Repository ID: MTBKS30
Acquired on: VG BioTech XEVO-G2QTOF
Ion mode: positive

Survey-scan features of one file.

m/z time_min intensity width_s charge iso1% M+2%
564.207 6.00 3.3e2 5 - - -
529.197 6.00 3.2e2 3 - - -
128.951 6.00 2.3e2 6 - - -
130.009 6.00 1.7e2 9 - - -
148.058 6.00 1.3e2 3 - - -
110.020 6.01 3.2e2 6 - - -
484.195 6.01 2.7e2 3 - - -
163.039 6.02 2.3e2 9 - - -
565.207 6.02 2.2e2 5 - - -
295.228 6.02 1.9e2 4 - - -
565.192 6.02 2.2e2 6 - - -
186.979 6.03 1.5e2 3 - - -
526.213 6.03 1.3e2 4 - - -
565.151 6.03 3.3e2 4 - - -
186.953 6.03 2.1e2 4 - - -
573.251 6.03 1.7e2 3 - - -
130.005 6.03 1.6e2 6 - - -
572.251 6.04 2.4e2 3 - - -
565.139 6.05 4.1e2 2 - - -
570.234 6.05 2.1e2 2 - - -
139.111 6.05 1.3e2 5 - - -
171.990 6.05 1.3e2 2 - - -
193.120 6.06 2.2e2 2 - - -
149.933 6.06 1.9e2 3 - - -
182.985 6.06 1.4e2 3 - - -
135.115 6.06 1.3e2 3 - - -
318.683 6.07 1.3e2 4 - - -
90.502 6.07 1.2e2 3 - - -
610.174 6.07 3.0e2 2 - - -
151.110 6.07 1.6e2 4 - - -
148.059 6.07 1.4e2 2 - - -
484.210 6.07 1.2e2 2 - - -
265.183 6.09 1.4e2 2 - - -
186.956 6.09 2.7e2 7 - - -
186.982 6.09 1.5e2 5 - - -
188.954 6.09 1.2e2 2 - - -
123.117 6.09 1.2e2 2 - - -
90.506 6.09 2.7e2 2 - - -
171.150 6.09 1.5e2 4 - - -
295.226 6.09 1.3e2 2 - - -
483.206 6.10 3.8e2 1 - - -
130.966 6.10 3.4e2 6 - - -
188.961 6.10 1.4e2 6 - - -
223.988 6.10 2.0e2 1 - - -
622.203 6.11 4.1e2 3 - - -
497.239 6.11 1.8e2 3 - - -
190.957 6.11 1.5e2 3 - - -
129.016 6.11 1.3e2 3 - - -
624.222 6.13 1.9e2 4 - - -
539.201 6.13 1.4e2 2 - - -
483.224 6.14 2.9e2 4 - - -
188.957 6.14 2.4e2 3 - - -
154.988 6.14 1.6e2 3 - - -
158.003 6.14 3.5e2 12 - - -
128.950 6.14 3.3e2 10 - - -
483.242 6.14 3.2e2 3 - - -
130.005 6.14 1.9e2 5 - - -
295.230 6.15 1.6e2 1 - - -
169.981 6.15 3.5e2 2 - - -
112.518 6.15 2.3e2 3 - - -
213.149 6.15 2.0e2 2 - - -
497.217 6.16 2.6e2 4 - - -
400.355 6.16 3.1e2 2 - - -
169.122 6.16 1.7e2 5 - - -
133.101 6.17 1.5e2 8 - - -
199.988 6.17 1.5e2 5 - - -
113.017 6.17 1.4e2 14 - - -
483.200 6.17 2.4e2 5 - - -
182.960 6.17 1.9e2 6 - - -
130.049 6.17 1.7e2 2 - - -
149.929 6.17 1.7e2 3 - - -
141.959 6.17 1.4e2 2 - - -
191.164 6.18 1.5e2 3 - - -
171.138 6.18 1.5e2 6 - - -
141.985 6.18 1.4e2 1 - - -
169.977 6.18 3.6e2 18 - - -
532.257 6.18 1.8e2 3 - - -
209.152 6.18 1.5e2 3 - - -
171.991 6.18 1.7e2 2 - - -
171.134 6.18 1.5e2 2 - - -
449.106 6.19 1.5e2 2 - - -
553.198 6.19 1.4e2 2 - - -
149.933 6.19 1.4e2 2 - - -
111.521 6.19 2.4e2 4 - - -
532.247 6.19 1.7e2 2 - - -
441.295 6.19 1.2e2 1 - - -
186.980 6.19 1.2e2 3 - - -
235.171 6.19 1.2e2 2 - - -
560.281 6.20 1.7e2 4 - - -
165.985 6.20 1.6e2 1 - - -
139.986 6.20 3.7e2 3 - - -
163.038 6.20 1.7e2 2 - - -
251.139 6.20 1.4e2 2 - - -
130.011 6.21 2.6e2 1 - - -
186.955 6.21 2.5e2 2 - - -
537.247 6.21 1.8e2 1 - - -
140.992 6.21 1.2e2 3 - - -
130.004 6.21 2.0e2 2 - - -
149.929 6.21 1.6e2 4 - - -
400.361 6.22 1.9e2 1 - - -
441.304 6.22 1.3e2 3 - - -
190.956 6.23 1.6e2 6 - - -
133.100 6.23 1.3e2 3 - - -
188.958 6.23 2.0e2 2 - - -
537.257 6.23 1.4e2 2 - - -
102.012 6.23 1.2e2 2 - - -
197.152 6.23 2.1e2 3 - - -
169.122 6.23 2.1e2 5 - - -
171.141 6.23 2.0e2 3 - - -
541.217 6.23 2.0e2 3 - - -
441.298 6.23 1.4e2 1 - - -
609.159 6.24 2.9e2 2 - - -
153.128 6.24 2.9e2 1 - - -
186.983 6.24 2.2e2 1 - - -
639.177 6.24 2.1e2 1 - - -
182.986 6.24 2.1e2 1 - - -
497.224 6.24 1.8e2 3 - - -
623.190 6.24 1.7e2 2 - - -
154.989 6.24 1.5e2 6 - - -
111.519 6.24 2.1e2 4 - - -
190.963 6.24 1.5e2 1 - - -
112.519 6.24 1.2e2 2 - - -
295.222 6.25 2.4e2 1 - - -
169.973 6.25 2.6e2 3 - - -
541.198 6.25 2.4e2 1 - - -
199.988 6.25 1.7e2 2 - - -
111.984 6.25 1.2e2 9 - - -
171.987 6.25 1.3e2 2 - - -
675.241 6.26 3.0e2 2 - - -
90.505 6.26 2.5e2 2 - - -
130.049 6.26 1.6e2 7 - - -
151.110 6.26 1.3e2 2 - - -
169.126 6.26 1.2e2 1 - - -
139.984 6.26 2.6e2 5 - - -
149.932 6.26 1.7e2 4 - - -
182.983 6.26 1.5e2 3 - - -
102.033 6.26 1.4e2 3 - - -
186.960 6.27 1.9e2 3 - - -
184.986 6.28 3.8e2 5 - - -
109.100 6.28 1.4e2 4 - - -
183.140 6.28 1.2e2 7 - - -
195.994 6.28 1.6e2 7 - - -
190.960 6.28 1.6e2 3 - - -
158.002 6.29 4.2e2 8 - - -
223.991 6.29 1.7e2 3 - - -
171.137 6.29 1.3e2 5 - - -
147.929 6.32 2.1e2 8 - - -
565.212 6.32 2.0e2 1 - - -
156.990 6.32 1.9e2 5 - - -
121.101 6.33 1.6e2 4 - - -
91.502 6.33 1.5e2 5 - - -
190.956 6.33 1.8e2 4 - - -
111.520 6.33 1.6e2 2 - - -
565.148 6.34 4.3e2 3 - - -
128.950 6.34 2.7e2 3 - - -
139.991 6.34 1.9e2 2 - - -
441.304 6.34 1.6e2 5 - - -
423.298 6.34 1.4e2 2 - - -
303.567 6.34 1.3e2 2 - - -
565.140 6.34 2.8e2 3 1 35 -
572.265 6.34 1.9e2 3 - - -
182.984 6.34 1.7e2 3 - - -
565.159 6.35 3.3e2 4 - - -
545.210 6.35 2.9e2 3 - - -
171.145 6.35 2.3e2 2 - - -
572.245 6.35 2.1e2 4 - - -
524.200 6.35 1.3e2 3 - - -
171.992 6.36 1.8e2 3 - - -
94.045 6.36 1.4e2 2 - - -
295.230 6.36 3.9e2 3 - - -
545.224 6.36 3.8e2 2 - - -
141.961 6.36 1.6e2 1 - - -
130.962 6.36 1.3e2 2 - - -
209.159 6.36 1.2e2 4 - - -
143.037 6.36 1.2e2 4 - - -
219.175 6.37 4.2e2 4 - - -
223.986 6.37 1.4e2 2 - - -
159.962 6.37 1.3e2 2 - - -
109.101 6.37 1.7e2 3 - - -
188.955 6.37 1.2e2 2 - - -
573.257 6.38 1.6e2 3 - - -
227.123 6.38 1.3e2 4 - - -
199.984 6.38 1.2e2 2 - - -
153.130 6.38 2.2e2 4 - - -
148.062 6.38 1.5e2 5 - - -
183.134 6.38 1.3e2 2 - - -
158.003 6.38 3.5e2 10 - - -
529.203 6.38 2.1e2 3 - - -
509.171 6.39 4.2e2 1 - - -
155.107 6.39 3.1e2 3 - - -
171.140 6.39 2.2e2 5 - - -
133.099 6.39 1.5e2 2 - - -
294.214 6.39 1.5e2 1 - - -
190.959 6.39 1.4e2 3 - - -
293.209 6.39 3.6e2 3 - - -
171.996 6.39 1.4e2 1 - - -
528.300 6.39 1.8e2 1 - - -
205.143 6.39 1.5e2 2 - - -
185.156 6.39 1.4e2 5 - - -
188.959 6.39 1.3e2 1 - - -
130.050 6.39 1.3e2 2 - - -
112.517 6.40 2.0e2 2 - - -
511.187 6.40 1.6e2 2 - - -
110.020 6.41 3.9e2 10 - - -
500.256 6.41 2.8e2 5 - - -
163.033 6.41 1.7e2 1 - - -
529.216 6.41 1.7e2 3 - - -
483.243 6.41 1.6e2 1 - - -
459.311 6.41 1.4e2 2 - - -
511.204 6.41 3.1e2 3 - - -
516.262 6.41 1.7e2 1 - - -
169.973 6.41 1.7e2 2 - - -
466.222 6.42 3.7e2 5 - - -
511.195 6.42 2.7e2 4 - - -
521.174 6.42 1.8e2 2 - - -
130.966 6.42 2.8e2 7 - - -
186.956 6.42 2.7e2 4 - - -
293.217 6.42 1.8e2 6 - - -
90.503 6.42 1.4e2 3 - - -
521.194 6.43 4.4e2 3 - - -
130.007 6.43 2.4e2 4 - - -
140.996 6.43 1.7e2 7 - - -
527.191 6.43 1.5e2 2 - - -
481.221 6.43 1.4e2 6 - - -
135.118 6.43 1.8e2 1 - - -
91.503 6.43 1.6e2 5 - - -
515.219 6.44 3.3e2 4 - - -
532.251 6.44 1.8e2 4 - - -
171.992 6.44 1.4e2 3 - - -
184.986 6.44 3.6e2 7 - - -
171.136 6.47 2.0e2 3 - - -
692.360 6.47 1.8e2 4 - - -
89.506 6.47 1.3e2 4 - - -
590.207 6.48 2.1e2 5 - - -
154.991 6.48 1.5e2 8 - - -
710.377 6.49 4.1e2 2 1 37 -
536.231 6.49 4.2e2 1 - - -
618.309 6.49 2.2e2 4 - - -
692.374 6.49 1.8e2 2 - - -
186.982 6.49 1.8e2 2 - - -
531.200 6.49 1.5e2 5 - - -
171.152 6.49 1.3e2 6 - - -
102.013 6.50 1.4e2 10 - - -
165.985 6.50 1.2e2 5 - - -
691.357 6.50 2.8e2 1 - - -
246.154 6.50 2.5e2 4 - - -
295.224 6.50 2.2e2 5 - - -
555.249 6.50 1.9e2 3 - - -
530.193 6.51 3.9e2 6 - - -
425.304 6.51 3.3e2 1 - - -
111.520 6.51 3.1e2 4 - - -
618.321 6.51 1.3e2 2 - - -
153.128 6.51 4.0e2 2 - - -
182.962 6.51 1.8e2 8 - - -
135.115 6.51 1.6e2 6 - - -
171.135 6.51 1.5e2 4 - - -
590.216 6.52 3.5e2 1 - - -
530.200 6.52 3.2e2 1 - - -
102.034 6.52 2.4e2 1 - - -
149.931 6.52 2.1e2 5 - - -
140.997 6.52 1.3e2 2 - - -
184.987 6.52 3.8e2 2 - - -
153.123 6.52 1.9e2 2 - - -
185.154 6.52 1.6e2 3 - - -
128.952 6.53 3.1e2 1 - - -
251.145 6.53 1.4e2 3 - - -
126.970 6.53 1.4e2 7 - - -
130.969 6.53 1.6e2 4 - - -
407.288 6.54 1.2e2 1 - - -
223.169 6.54 1.7e2 2 - - -
565.229 6.55 1.8e2 2 - - -
171.139 6.55 1.4e2 2 - - -
183.142 6.55 1.3e2 1 - - -
147.928 6.55 1.2e2 3 - - -
565.205 6.55 3.8e2 2 - - -
91.503 6.55 1.2e2 1 - - -
186.956 6.55 2.4e2 9 - - -
110.018 6.56 3.2e2 2 - - -
156.991 6.56 2.0e2 4 - - -
295.225 6.56 1.6e2 2 - - -
139.110 6.56 1.3e2 10 - - -
141.983 6.56 1.6e2 14 - - -
148.059 6.56 1.4e2 1 - - -
190.959 6.56 1.4e2 2 - - -
149.133 6.56 1.2e2 2 - - -
89.506 6.56 1.2e2 1 - - -
112.519 6.57 2.1e2 6 - - -
188.955 6.57 1.7e2 1 - - -
110.521 6.57 1.2e2 5 - - -
163.042 6.57 2.1e2 3 - - -
197.155 6.57 3.1e2 3 - - -
171.145 6.57 2.3e2 1 - - -
183.140 6.57 1.4e2 3 - - -
155.142 6.57 1.4e2 3 - - -
139.988 6.58 3.9e2 7 - - -
153.126 6.58 2.9e2 2 - - -
199.988 6.58 1.4e2 2 - - -
154.988 6.58 1.2e2 2 - - -
225.147 6.58 1.9e2 1 - - -
141.959 6.58 1.3e2 3 - - -
184.988 6.59 3.0e2 1 - - -
223.986 6.59 1.5e2 7 - - -
186.960 6.59 1.3e2 2 - - -
130.005 6.59 2.4e2 2 - - -
167.145 6.59 1.7e2 5 - - -
94.046 6.59 1.2e2 3 - - -
199.168 6.60 1.3e2 2 - - -
325.586 6.61 1.9e2 5 - - -
295.221 6.61 1.9e2 4 - - -
550.150 6.61 1.8e2 5 - - -
140.994 6.61 1.4e2 7 - - -
509.192 6.62 3.6e2 5 - - -
544.212 6.62 1.6e2 5 - - -
153.132 6.62 1.5e2 4 - - -
326.092 6.65 2.6e2 3 - - -
169.981 6.65 2.4e2 5 - - -
556.252 6.65 1.8e2 6 - - -
143.040 6.65 1.6e2 8 - - -
316.107 6.65 1.6e2 5 - - -
510.177 6.65 1.4e2 5 - - -
565.149 6.66 3.5e2 4 - - -
544.225 6.66 1.8e2 5 - - -
334.080 6.66 1.7e2 6 - - -
186.985 6.66 1.6e2 4 - - -
147.931 6.68 1.7e2 11 - - -
553.248 6.68 1.2e2 6 - - -
163.040 6.68 2.6e2 4 - - -
188.959 6.68 1.6e2 5 - - -
251.135 6.69 1.3e2 1 - - -
102.033 6.71 1.5e2 3 - - -
130.049 6.71 1.5e2 5 - - -
139.112 6.71 1.2e2 2 - - -
130.970 6.72 1.8e2 1 - - -
130.008 6.72 2.9e2 1 - - -
188.955 6.72 1.5e2 4 - - -
157.120 6.72 1.2e2 1 - - -
158.002 6.73 3.9e2 18 - - -
149.931 6.73 2.4e2 8 - - -
91.503 6.73 1.9e2 2 - - -
102.013 6.73 1.2e2 5 - - -
293.217 6.73 1.3e2 2 - - -
90.507 6.74 2.6e2 3 - - -
190.957 6.74 1.7e2 2 - - -
182.959 6.74 1.4e2 2 - - -
143.035 6.74 1.3e2 2 - - -
211.168 6.74 1.2e2 2 - - -
493.197 6.75 1.7e2 2 - - -
183.140 6.75 1.6e2 3 - - -
558.264 6.75 1.2e2 6 - - -
547.194 6.75 1.9e2 2 - - -
293.209 6.76 2.1e2 3 - - -
558.247 6.76 1.3e2 4 - - -
115.963 6.76 1.2e2 3 - - -
495.202 6.76 1.9e2 3 - - -
579.186 6.76 1.3e2 1 - - -
171.151 6.76 1.2e2 4 - - -
541.227 6.77 2.5e2 4 - - -
188.961 6.77 1.8e2 3 - - -
91.506 6.77 1.6e2 3 - - -
503.211 6.77 3.0e2 3 - - -
90.504 6.77 2.3e2 4 - - -
89.505 6.77 1.6e2 3 - - -
185.149 6.77 1.6e2 3 - - -
171.990 6.77 1.5e2 6 - - -
163.038 6.80 3.0e2 2 - - -
141.985 6.80 1.5e2 3 - - -
195.993 6.80 2.2e2 4 - - -
130.969 6.80 2.1e2 4 - - -
223.987 6.80 1.9e2 2 - - -
188.955 6.80 1.8e2 4 - - -
140.996 6.80 1.6e2 5 - - -
128.950 6.81 2.7e2 5 - - -
113.016 6.82 1.6e2 2 - - -
148.057 6.82 1.5e2 4 - - -
153.125 6.83 3.2e2 2 - - -
393.247 6.83 2.4e2 2 - - -
197.152 6.83 1.6e2 2 - - -
149.930 6.83 2.1e2 2 - - -
147.931 6.83 1.6e2 7 - - -
169.978 6.83 3.7e2 5 - - -
439.245 6.83 1.4e2 1 - - -
199.174 6.83 1.3e2 2 - - -
111.520 6.84 3.2e2 3 - - -
355.099 6.85 1.4e2 2 - - -
186.983 6.85 2.8e2 2 - - -
190.959 6.85 2.0e2 2 - - -
109.102 6.85 1.4e2 3 - - -
253.183 6.85 1.2e2 2 - - -
110.019 6.86 3.4e2 2 - - -
567.213 6.86 2.6e2 3 - - -
393.237 6.86 2.3e2 4 - - -
586.226 6.87 4.4e2 3 - - -
421.248 6.87 2.0e2 3 - - -
155.107 6.87 2.0e2 3 - - -
614.256 6.87 1.4e2 2 - - -
91.501 6.87 1.3e2 2 - - -
295.223 6.87 3.8e2 2 - - -
112.518 6.87 1.6e2 2 - - -
403.228 6.87 1.4e2 1 - - -
171.151 6.87 1.3e2 3 - - -
